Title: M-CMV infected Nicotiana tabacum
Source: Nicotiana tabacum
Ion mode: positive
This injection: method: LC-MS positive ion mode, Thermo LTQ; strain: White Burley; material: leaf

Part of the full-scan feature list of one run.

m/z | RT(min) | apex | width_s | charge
331.3 | 5.78 | 4.4e5 | 2 | 1
681.9 | 5.78 | 1.6e5 | 2 | -
796.5 | 5.78 | 5.7e4 | 7 | -
777.8 | 5.79 | 2.1e5 | 8 | -
601.6 | 5.79 | 8.9e4 | 2 | 1
778.8 | 5.83 | 1.4e5 | 7 | 1
756.7 | 5.84 | 3.3e5 | 3 | 1
941.9 | 5.84 | 1.4e5 | 5 | 1
935.9 | 5.85 | 8.3e4 | 5 | 1
771.8 | 5.86 | 8.6e5 | 3 | 1
766.4 | 5.86 | 5.1e5 | 3 | 1
782.7 | 5.86 | 2.2e5 | 3 | 1
813.8 | 5.86 | 1.9e5 | 3 | 1
429.6 | 5.87 | 7.3e4 | 3 | 1
804.8 | 5.87 | 6.2e4 | 5 | -
775.9 | 5.89 | 9.1e4 | 4 | 1
786.8 | 5.90 | 1.4e5 | 7 | -
96.1 | 5.91 | 1.0e5 | 7 | -
551.6 | 5.93 | 3.0e5 | 4 | 1
599.4 | 5.93 | 2.0e5 | 2 | 1
568.6 | 5.93 | 1.5e5 | 3 | 1
811.8 | 5.93 | 1.4e5 | 3 | 1
653.6 | 5.93 | 5.9e4 | 2 | 1
663.6 | 5.96 | 1.8e5 | 3 | 1
808.8 | 5.96 | 1.5e5 | 3 | 1
787.8 | 5.96 | 8.7e4 | 7 | 1
805.9 | 5.96 | 6.6e4 | 5 | 1
284.5 | 5.97 | 2.4e5 | 2 | 1
940.0 | 5.97 | 1.4e5 | 2 | 1
680.3 | 5.97 | 1.1e5 | 3 | 1
961.9 | 5.97 | 1.4e5 | 2 | 1
939.8 | 5.98 | 1.3e5 | 8 | 1
956.5 | 5.99 | 6.9e4 | 3 | 1
792.5 | 6.00 | 3.1e6 | 3 | 1
613.7 | 6.00 | 3.8e5 | 2 | 1
391.3 | 6.00 | 3.3e5 | 2 | 1
934.4 | 6.00 | 6.1e4 | 6 | -
791.8 | 6.01 | 4.4e5 | 4 | -
797.8 | 6.02 | 2.4e6 | 4 | 1
388.3 | 6.02 | 6.5e4 | 3 | 1
714.4 | 6.03 | 5.6e5 | 2 | 1
359.3 | 6.03 | 5.4e5 | 2 | 1
770.5 | 6.03 | 1.6e5 | 5 | 1
341.6 | 6.03 | 7.0e4 | 2 | 1
713.8 | 6.03 | 5.9e4 | 4 | -
376.2 | 6.04 | 4.1e6 | 2 | 1
739.1 | 6.04 | 3.7e6 | 2 | 1
381.5 | 6.04 | 2.3e6 | 2 | 1
738.1 | 6.04 | 5.2e5 | 2 | -
775.8 | 6.06 | 4.5e5 | 2 | 1
602.5 | 6.06 | 1.6e5 | 2 | 1
96.1 | 6.06 | 8.2e4 | 9 | -
699.9 | 6.06 | 7.4e4 | 3 | -
607.7 | 6.06 | 7.0e4 | 3 | 1
702.5 | 6.06 | 6.6e4 | 3 | -
796.5 | 6.07 | 1.9e5 | 3 | -
700.6 | 6.07 | 1.8e5 | 5 | -
817.6 | 6.07 | 5.7e4 | 4 | 1
801.8 | 6.08 | 1.4e6 | 3 | 1
817.3 | 6.08 | 9.6e4 | 4 | 1
593.6 | 6.08 | 1.1e5 | 2 | 1
965.9 | 6.09 | 1.7e5 | 2 | 1
736.8 | 6.10 | 2.9e5 | 5 | -
785.8 | 6.10 | 9.3e4 | 2 | 1
826.7 | 6.10 | 1.7e5 | 3 | 1
633.8 | 6.10 | 8.6e4 | 3 | -
811.2 | 6.11 | 8.3e6 | 3 | 1
806.6 | 6.11 | 2.6e6 | 3 | -
417.5 | 6.11 | 7.9e5 | 3 | 1
410.7 | 6.11 | 2.1e5 | 3 | -
395.3 | 6.12 | 1.6e7 | 3 | 1
394.7 | 6.12 | 2.4e6 | 3 | -
411.8 | 6.12 | 4.7e5 | 3 | 1
714.4 | 6.12 | 2.2e5 | 3 | 1
809.7 | 6.12 | 1.6e5 | 3 | -
409.8 | 6.12 | 6.0e4 | 3 | -
807.0 | 6.12 | 2.6e6 | 2 | -
810.4 | 6.12 | 9.4e5 | 3 | -
628.5 | 6.15 | 1.5e5 | 5 | 1
589.6 | 6.15 | 2.0e5 | 3 | 1
960.5 | 6.15 | 6.2e4 | 4 | 1
965.9 | 6.16 | 1.4e5 | 4 | 1
608.5 | 6.17 | 2.7e5 | 4 | -
609.7 | 6.17 | 1.8e5 | 6 | -
967.9 | 6.18 | 1.4e5 | 4 | 1
615.8 | 6.18 | 7.4e4 | 5 | 1
610.5 | 6.19 | 6.8e5 | 6 | 1
701.5 | 6.20 | 1.3e5 | 9 | 1
699.9 | 6.20 | 9.8e4 | 9 | -
798.5 | 6.20 | 7.0e4 | 4 | 1
634.6 | 6.21 | 6.3e4 | 4 | 1
799.7 | 6.21 | 6.3e4 | 5 | -
925.9 | 6.22 | 7.2e4 | 2 | -
594.4 | 6.22 | 5.7e4 | 3 | 1
931.8 | 6.23 | 4.3e5 | 2 | 1
926.5 | 6.23 | 2.9e5 | 2 | 1
160.9 | 6.23 | 8.0e4 | 10 | -
840.4 | 6.23 | 7.4e4 | 6 | -
700.5 | 6.24 | 2.9e5 | 9 | -
845.5 | 6.24 | 9.0e4 | 5 | -
800.5 | 6.24 | 7.4e4 | 6 | -
742.5 | 6.24 | 6.5e4 | 3 | 1
768.4 | 6.25 | 4.8e5 | 5 | 1
773.8 | 6.25 | 2.8e5 | 4 | 1
767.7 | 6.26 | 1.0e5 | 2 | -
654.5 | 6.26 | 5.7e4 | 4 | 1
780.7 | 6.28 | 1.2e5 | 3 | 1
198.9 | 6.32 | 8.0e4 | 22 | -
93.0 | 6.32 | 5.8e4 | 9 | -
96.8 | 6.33 | 1.3e6 | 12 | 1
95.5 | 6.33 | 6.2e4 | 8 | -
96.0 | 6.33 | 2.2e5 | 4 | -
205.1 | 6.34 | 7.8e4 | 18 | -
96.0 | 6.39 | 2.4e5 | 6 | -
195.8 | 6.42 | 2.3e5 | 23 | 1
116.0 | 6.44 | 8.2e4 | 27 | -
84.0 | 6.45 | 1.5e5 | 28 | -
304.1 | 6.45 | 9.1e4 | 38 | -
195.3 | 6.53 | 6.4e4 | 9 | -
198.1 | 6.57 | 6.8e4 | 39 | -
